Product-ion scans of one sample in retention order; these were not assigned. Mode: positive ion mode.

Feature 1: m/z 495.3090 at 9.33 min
strong (>30%): 495.307
weak (<5%): 181.098 381.802 492.356 493.387

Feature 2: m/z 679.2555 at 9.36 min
strong (>30%): 337.106 365.139
medium (5-30%): 184.075 338.111 366.142
weak (<5%): 367.144 677.469

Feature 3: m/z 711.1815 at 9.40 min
strong (>30%): 108.086 365.140 366.142 709.418
medium (5-30%): 87.044 99.080 115.075 117.091 137.104 157.123 166.129 175.135 186.125 195.151 233.176 389.254 447.302 505.340 563.383 621.429 653.340 679.468

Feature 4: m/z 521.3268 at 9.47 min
strong (>30%): 521.327
medium (5-30%): 519.371 519.404
weak (<5%): 399.288 518.389

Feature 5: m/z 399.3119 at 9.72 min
strong (>30%): 399.310
medium (5-30%): 163.077 386.381 396.456 397.289
weak (<5%): 109.101 397.459

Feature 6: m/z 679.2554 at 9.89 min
strong (>30%): 337.107 365.139
medium (5-30%): 338.111 366.142
weak (<5%): 367.145

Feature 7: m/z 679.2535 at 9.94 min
strong (>30%): 337.107 365.139
medium (5-30%): 338.111 366.142
weak (<5%): 367.140

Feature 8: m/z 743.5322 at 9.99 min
strong (>30%): 262.255 544.513
medium (5-30%): 117.091 157.125 175.134 186.125 250.255 263.260 280.266 389.256 409.269 438.296 447.296 467.317 467.819 496.333 505.331 525.353 562.522 563.374 679.457 737.501

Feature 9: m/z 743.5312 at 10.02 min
strong (>30%): 262.255 544.513
medium (5-30%): 117.091 175.134 250.257 263.262 280.266 380.248 409.272 438.291 447.298 467.310 467.816 496.337 545.515 554.377 562.525 563.377 563.528 621.420 679.467 737.515

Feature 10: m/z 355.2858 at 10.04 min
strong (>30%): 355.284
medium (5-30%): 88.076 102.090 186.183

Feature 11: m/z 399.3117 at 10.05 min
strong (>30%): 399.310
medium (5-30%): 115.965 150.092 355.379
weak (<5%): 132.089 163.077 199.076

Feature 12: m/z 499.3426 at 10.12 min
strong (>30%): 499.343
medium (5-30%): 163.077 215.106 323.298 496.410
weak (<5%): 105.035

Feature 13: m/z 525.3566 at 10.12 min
strong (>30%): 525.358
medium (5-30%): 522.564 523.570
weak (<5%): 236.239 236.981 248.240 262.256 270.276 403.323 462.493 506.499 522.511

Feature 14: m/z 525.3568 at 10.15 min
strong (>30%): 525.358
medium (5-30%): 522.563 523.567
weak (<5%): 243.101 248.238 270.279 403.313 404.332 462.512 506.496 507.506 523.434

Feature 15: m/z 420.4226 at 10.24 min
strong (>30%): 152.997 162.980 180.990
medium (5-30%): 134.986 137.129 149.060 153.056 199.005 336.326 364.359 420.424

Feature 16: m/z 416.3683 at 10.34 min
strong (>30%): 151.076 416.368
medium (5-30%): 150.068 152.081 177.093 191.108
weak (<5%): 122.072 123.081 192.112 205.124

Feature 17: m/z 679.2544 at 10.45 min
strong (>30%): 337.106 365.139
medium (5-30%): 338.110 365.101 366.143 367.146 677.532

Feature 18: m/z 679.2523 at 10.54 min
strong (>30%): 337.107 365.139
medium (5-30%): 338.112 366.142
weak (<5%): 367.141 677.538

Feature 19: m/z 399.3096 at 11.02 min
strong (>30%): 396.423 399.310
medium (5-30%): 133.100 147.117 161.132 243.218 397.427
weak (<5%): 97.104 102.090 107.088 119.085 135.115 145.101 397.379

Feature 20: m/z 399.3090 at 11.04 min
strong (>30%): 396.421 397.422 399.310
medium (5-30%): 147.114 215.179
weak (<5%): 109.101 397.290

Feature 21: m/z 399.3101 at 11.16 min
strong (>30%): 399.310
medium (5-30%): 396.421
weak (<5%): 163.074

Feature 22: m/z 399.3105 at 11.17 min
strong (>30%): 399.309
medium (5-30%): 338.176 396.423 397.422
weak (<5%): 79.054

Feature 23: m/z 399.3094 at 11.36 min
strong (>30%): 399.311
medium (5-30%): 352.678
weak (<5%): 115.966 185.011 353.680 397.296

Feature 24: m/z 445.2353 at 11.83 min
strong (>30%): 443.336 445.233
medium (5-30%): 179.069 259.038 287.107 315.099 333.110 389.172 443.275 443.418
weak (<5%): 442.402

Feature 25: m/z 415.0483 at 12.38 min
strong (>30%): 105.032 149.060
medium (5-30%): 150.063 150.985 168.996 195.012 212.985 239.000 257.010 265.015 283.027
weak (<5%): 106.037 177.002 194.976 215.026 220.990 231.000 284.031 415.044

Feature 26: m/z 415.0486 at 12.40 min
strong (>30%): 105.032 149.060
medium (5-30%): 150.063 150.983 168.995 195.011 212.984 239.001 265.016 283.028
weak (<5%): 106.038 176.999 182.975 194.977 213.989 220.990 230.998 240.001 257.012 284.028

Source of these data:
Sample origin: Homo sapiens
MS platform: maXis
Preparation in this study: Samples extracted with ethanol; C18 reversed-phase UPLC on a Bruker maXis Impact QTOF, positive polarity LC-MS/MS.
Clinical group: healthy late preterm infant
Material: feces
Method: C18 RP-UPLC maXis Impact positive mode
Keywords: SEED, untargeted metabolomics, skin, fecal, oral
